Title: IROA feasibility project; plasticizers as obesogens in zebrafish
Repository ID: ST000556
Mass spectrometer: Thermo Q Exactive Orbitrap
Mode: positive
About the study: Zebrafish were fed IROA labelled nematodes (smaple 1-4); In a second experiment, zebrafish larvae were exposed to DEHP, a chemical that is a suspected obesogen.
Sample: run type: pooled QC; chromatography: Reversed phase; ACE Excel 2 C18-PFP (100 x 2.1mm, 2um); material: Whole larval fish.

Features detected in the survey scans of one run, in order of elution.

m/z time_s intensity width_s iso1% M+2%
183.042 164 1.8e5 5 17 -
245.076 164 1.2e6 4 11 2
267.058 164 7.2e5 4 10 2
233.149 164 1.5e5 5 - -
133.049 164 1.4e5 4 - -
88.076 166 1.3e5 56 - -
148.976 170 2.9e5 60 - -
120.024 170 1.6e5 62 - -
184.040 170 1.8e5 4 - -
92.522 172 1.4e5 41 - -
121.040 172 3.2e5 4 5 -
139.050 172 1.0e6 4 7 -
114.055 173 2.8e5 5 8 -
129.066 176 1.0e6 4 5 -
294.155 176 3.8e5 5 14 2
116.107 180 1.9e5 7 9 -
159.969 182 1.4e6 59 3 -
162.058 183 7.4e5 5 - -
156.065 183 1.4e5 5 8 -
153.041 185 2.9e5 4 3 -
103.039 185 1.4e5 7 - -
200.128 186 1.4e5 6 11 -
113.060 188 2.1e5 7 - -
153.052 188 2.5e5 7 - -
181.035 189 1.2e6 5 6 -
169.036 189 4.0e5 5 6 -
143.997 189 1.2e6 61 - -
120.981 191 1.4e5 60 - -
83.022 197 3.7e5 47 - -
162.058 197 3.5e5 5 - -
145.031 197 1.9e5 4 7 -
233.149 200 1.7e5 4 - -
100.033 201 3.0e5 58 - -
385.136 201 2.4e5 4 - -
111.039 201 1.4e5 9 - -
83.060 202 1.0e6 7 6 -
119.049 202 8.6e5 5 8 -
84.960 202 8.1e5 75 - -
171.075 202 7.0e5 5 3 -
147.044 202 6.2e5 5 11 -
220.037 202 5.4e5 4 - -
142.096 202 3.9e5 5 - -
363.155 202 3.2e5 4 - -
107.049 202 2.6e5 5 - -
160.096 202 2.1e5 4 - -
210.083 202 3.9e5 4 - -
226.045 202 1.6e5 5 - -
184.086 202 8.7e5 5 10 -
189.104 202 2.8e5 5 21 -
266.032 202 3.6e5 5 - -
168.063 203 4.2e5 4 7 -
260.160 203 1.7e5 4 - -
182.150 204 2.4e5 2 - -
173.092 204 2.3e5 8 - -
146.081 205 2.5e5 7 8 -
160.108 209 2.6e5 5 6 -
70.073 212 1.6e5 2 - -
208.045 213 1.6e5 7 14 -
133.571 213 8.5e5 5 - -
144.577 214 1.4e6 5 - -
262.086 214 2.2e5 4 - -
153.583 214 1.3e5 5 - -
263.093 214 3.8e5 4 - -
154.080 214 3.0e5 5 17 -
277.150 214 2.4e5 4 - -
249.076 214 2.1e5 6 - -
173.066 214 2.0e5 7 20 -
145.079 214 2.0e5 5 - -
161.049 214 1.5e5 5 - -
337.116 214 1.4e5 4 - -
207.054 214 7.8e5 8 8 -
309.100 214 7.4e5 4 14 12
83.060 214 5.4e5 6 - -
70.073 214 2.8e5 4 - -
253.139 214 2.3e5 4 12 -
233.132 214 2.0e5 4 - -
190.046 214 1.9e5 6 - -
230.070 214 1.8e5 8 - -
122.556 215 2.6e5 8 - -
178.102 215 2.2e5 4 18 -
357.174 215 1.9e5 4 28 -
143.038 215 1.4e5 5 - -
92.536 215 2.3e5 7 - -
90.977 215 1.4e5 29 - -
257.030 215 1.4e5 6 - -
122.118 215 7.8e5 6 - -
124.566 215 3.3e5 5 - -
97.991 215 1.4e5 9 - -
111.048 215 3.3e5 8 - -
147.065 216 1.8e5 5 5 -
102.043 216 1.5e5 8 - -
169.047 216 2.9e5 6 7 -
263.106 216 1.7e5 6 15 -
113.551 216 1.5e5 8 - -
282.119 220 5.9e5 6 12 -
102.034 220 3.2e5 41 - -
101.060 220 3.4e5 7 7 -
129.055 221 4.0e5 5 6 -
159.112 223 2.1e5 6 9 -
221.092 227 2.0e5 5 11 -
